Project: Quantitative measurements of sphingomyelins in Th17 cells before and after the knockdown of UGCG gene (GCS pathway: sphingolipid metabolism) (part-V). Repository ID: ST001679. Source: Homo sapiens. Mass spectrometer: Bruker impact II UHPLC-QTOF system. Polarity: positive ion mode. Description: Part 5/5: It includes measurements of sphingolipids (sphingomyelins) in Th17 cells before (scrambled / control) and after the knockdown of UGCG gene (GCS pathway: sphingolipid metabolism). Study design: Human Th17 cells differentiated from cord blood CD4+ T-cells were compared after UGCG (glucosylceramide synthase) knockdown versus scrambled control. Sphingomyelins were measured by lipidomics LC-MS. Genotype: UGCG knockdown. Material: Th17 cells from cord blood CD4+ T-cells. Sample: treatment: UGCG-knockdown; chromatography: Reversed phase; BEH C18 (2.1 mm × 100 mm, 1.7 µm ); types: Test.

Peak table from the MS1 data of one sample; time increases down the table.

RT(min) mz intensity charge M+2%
7.85 768.700 7.2e2 - -
7.85 647.410 7.1e2 - -
7.86 236.914 7.4e2 - -
7.87 926.752 8.3e2 - -
7.87 243.901 7.4e2 - -
7.87 679.534 7.3e2 - -
7.87 821.598 7.2e2 - -
7.88 709.511 1.1e3 - -
7.88 349.276 1.4e3 - -
7.88 453.194 9.8e2 - -
7.88 276.194 7.9e2 - -
7.88 703.505 7.2e2 - -
7.89 533.526 1.9e3 1 -
7.89 595.447 1.8e3 1 51
7.89 550.553 1.5e3 1 -
7.89 288.217 1.2e3 - -
7.89 378.898 7.9e2 - -
7.90 759.536 1.2e3 - -
7.90 652.656 9.0e2 - -
7.91 877.647 1.9e3 1 -
7.91 900.735 1.4e3 - -
7.91 646.407 1.3e3 - -
7.91 748.624 1.3e3 - -
7.91 466.250 1.0e3 - -
7.91 468.248 7.4e2 - -
7.91 847.694 7.1e2 - -
7.92 705.505 1.5e3 1 -
7.92 715.528 1.2e3 1 -
7.92 856.718 1.2e3 1 -
7.92 778.687 1.2e3 - -
7.92 800.620 1.1e3 - -
7.93 717.576 4.5e3 1 23
7.93 425.396 3.0e3 1 -
7.93 675.585 2.7e3 1 -
7.93 747.586 2.4e3 - -
7.93 701.601 2.3e3 1 -
7.93 367.333 1.8e3 - -
7.93 747.621 1.6e3 - -
7.93 509.490 1.4e3 - -
7.93 1129.303 1.3e3 1 66
7.93 696.682 1.2e3 - -
7.93 571.427 1.1e3 - -
7.93 749.586 8.9e2 - -
7.93 760.539 8.7e2 - -
7.93 696.647 7.7e2 - -
7.93 368.336 7.5e2 - -
7.93 811.560 7.0e2 - -
7.93 773.602 2.8e3 1 26
7.93 507.510 2.4e3 1 -
7.93 752.672 1.8e3 - -
7.93 726.657 1.8e3 1 -
7.93 1128.302 1.1e3 - -
7.93 635.453 1.0e3 - -
7.94 679.476 1.3e3 - -
7.94 825.632 1.3e3 - -
7.94 569.431 1.1e3 - -
7.94 838.405 8.8e2 - -
7.94 861.676 7.5e2 - -
7.94 524.537 7.5e2 - -
7.94 896.402 7.2e2 - -
7.95 748.586 1.6e3 - -
7.95 587.364 8.8e2 - -
7.95 633.518 8.4e2 - -
7.95 1111.696 7.8e2 - -
7.95 804.702 7.5e2 - -
7.96 799.617 2.4e3 - -
7.96 481.494 2.3e3 - -
7.96 896.763 2.1e3 1 30
7.96 874.723 1.4e3 1 -
7.96 306.226 1.3e3 - -
7.96 569.496 8.5e2 - -
7.96 757.629 8.0e2 - -
7.96 382.040 7.1e2 - -
7.97 917.692 4.4e3 1 -
7.97 731.602 2.3e3 - -
7.97 901.721 1.2e3 1 -
7.97 826.635 8.0e2 - -
7.98 832.565 9.9e2 1 -
7.98 855.378 7.2e2 1 -
7.99 615.452 9.5e2 - -
7.99 714.528 2.7e3 - -
7.99 411.197 2.4e3 - -
7.99 214.250 7.6e2 - -
7.99 412.195 7.5e2 - -
7.99 716.544 7.5e2 - -
7.99 726.692 7.3e2 - -
8.00 1068.338 1.3e3 1 93
8.00 934.873 9.5e2 - -
8.00 863.615 9.3e2 1 -
8.00 308.050 8.3e2 - -
8.00 609.464 7.6e2 - -
8.00 446.153 7.5e2 - -
8.00 226.104 7.4e2 - -
8.00 284.329 7.3e2 - -
8.01 823.674 1.8e3 1 -
8.01 837.598 1.6e3 - -
8.01 599.500 9.2e2 - -
8.01 839.405 8.7e2 - -
8.01 875.694 8.6e2 - -
8.02 818.718 4.1e3 1 21
